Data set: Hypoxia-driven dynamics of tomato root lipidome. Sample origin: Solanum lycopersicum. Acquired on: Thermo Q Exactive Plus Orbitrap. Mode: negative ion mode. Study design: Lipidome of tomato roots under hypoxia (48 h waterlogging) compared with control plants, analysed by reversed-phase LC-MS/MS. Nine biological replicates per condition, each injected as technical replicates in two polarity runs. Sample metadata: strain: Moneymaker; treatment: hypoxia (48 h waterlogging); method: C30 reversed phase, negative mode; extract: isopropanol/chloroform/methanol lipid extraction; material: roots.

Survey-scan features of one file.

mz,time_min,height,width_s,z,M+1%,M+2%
163.9207,0.09,7.1e4,27,-,-,-
325.8956,0.09,6.3e4,13,-,-,-
247.8793,0.11,8.3e4,17,-,-,-
115.9149,0.14,1.0e5,5,-,-,-
417.8755,0.16,3.8e5,26,-,-,-
100.9244,0.17,4.2e5,3,-,-,-
101.9399,0.17,3.6e5,20,-,-,-
116.9235,0.17,6.3e4,12,-,-,-
256.9060,0.18,1.0e5,46,-,-,-
144.9162,0.18,9.9e4,13,-,-,-
295.8664,0.18,8.2e4,32,-,-,-
371.8855,0.19,3.2e5,20,-,-,-
293.8695,0.19,2.3e5,46,-,-,-
201.8485,0.19,7.2e4,19,-,-,-
131.9142,0.22,3.8e5,5,-,-,-
100.9244,0.24,4.5e5,7,-,-,-
100.9244,0.32,3.9e5,4,-,-,-
131.9143,0.33,3.9e5,6,-,-,-
117.9176,0.33,3.7e5,6,-,-,-
115.9151,0.33,1.0e5,17,-,-,-
279.0719,0.34,1.1e5,8,-,-,-
117.9349,0.36,4.0e5,9,-,-,-
130.9276,0.36,2.2e5,11,-,-,-
144.9163,0.36,1.1e5,11,-,-,-
146.9374,0.36,9.5e4,13,-,-,-
115.9155,0.36,9.4e4,18,-,-,-
134.9205,0.39,1.0e5,9,-,-,-
195.8100,0.42,6.9e4,6,-,-,-
128.0339,0.43,9.9e4,10,-,-,-
197.8071,0.43,8.6e4,7,-,-,-
115.9607,0.46,5.5e4,10,-,-,-
113.9248,0.47,5.2e5,5,-,-,-
117.9176,0.47,3.4e5,9,-,-,-
131.9143,0.47,3.2e5,5,-,-,-
102.9304,0.48,7.6e4,25,-,-,-
293.1757,0.51,5.9e4,15,-,-,-
117.9348,0.55,3.4e5,5,-,-,-
115.9152,0.55,8.0e4,10,-,-,-
131.9143,0.57,3.0e5,12,-,-,-
100.9244,0.62,3.0e5,3,-,-,-
144.9166,0.66,8.3e4,9,-,-,-
115.9153,0.66,7.8e4,4,-,-,-
279.0720,0.68,1.2e5,2,1,14,-
160.9343,0.68,6.6e4,35,-,-,-
144.8640,0.70,6.0e4,12,-,-,-
115.8779,0.70,5.7e4,8,-,-,-
130.9276,0.74,2.1e5,16,-,-,-
336.9122,0.74,5.6e4,42,-,-,-
363.9433,0.75,1.1e5,38,-,-,-
148.9378,0.75,5.7e4,11,-,-,-
146.9374,0.75,5.5e4,9,-,-,-
193.9304,0.80,5.8e4,42,-,-,-
181.8884,0.83,3.6e5,3,-,-,-
217.8649,0.83,6.5e4,2,-,-,-
131.9143,0.83,5.0e5,8,-,-,-
137.8905,0.83,4.5e5,4,-,-,-
261.9140,0.83,2.2e5,6,-,-,-
165.8933,0.83,2.0e5,3,-,-,-
183.8969,0.83,1.4e5,7,-,-,-
260.9161,0.83,1.3e5,15,-,-,-
115.8785,0.83,1.1e5,4,-,-,-
200.0193,0.86,4.9e5,10,-,-,-
110.8974,0.86,3.0e5,7,-,-,-
669.2452,0.86,1.7e5,8,-,-,-
295.0245,0.86,1.0e5,9,-,-,-
226.9623,0.86,8.4e4,7,-,-,-
172.9403,0.88,5.1e5,9,-,-,-
358.1295,0.88,4.9e5,14,1,23,-
160.9143,0.88,4.5e5,6,-,-,-
449.1450,0.88,4.4e5,13,-,-,-
322.8930,0.88,4.0e5,9,-,-,-
286.8614,0.88,3.7e5,6,-,-,-
218.8734,0.88,3.7e5,6,-,-,-
220.8704,0.88,3.6e5,6,-,-,-
298.8872,0.88,3.5e5,9,-,-,-
244.8765,0.88,3.3e5,6,-,-,-
288.8586,0.88,3.1e5,6,-,-,-
335.0983,0.88,3.1e5,9,-,-,-
162.9113,0.88,3.1e5,6,-,-,-
364.0957,0.88,2.9e5,9,-,-,-
256.9026,0.88,2.7e5,8,-,-,-
623.2395,0.88,2.7e5,13,1,47,-
659.2160,0.88,2.6e5,8,-,-,-
186.9173,0.88,2.6e5,6,-,-,-
390.8804,0.88,2.5e5,8,-,-,-
120.9262,0.88,2.5e5,6,-,-,-
127.0363,0.88,2.4e5,13,-,-,-
242.0244,0.88,2.3e5,11,-,-,-
265.0566,0.88,2.3e5,11,-,-,-
364.8774,0.88,2.2e5,8,-,-,-
246.8738,0.88,2.2e5,6,-,-,-
401.1090,0.88,2.2e5,11,-,-,-
314.8613,0.88,2.2e5,7,-,-,-
255.0275,0.88,1.9e5,9,-,-,-
469.1918,0.88,1.7e5,8,-,-,-
374.1244,0.88,1.7e5,13,-,-,-
199.0215,0.88,1.5e5,11,-,-,-
312.9927,0.88,1.4e5,6,-,-,-
280.9081,0.88,1.2e5,8,-,-,-
152.9948,0.88,1.0e5,6,-,-,-
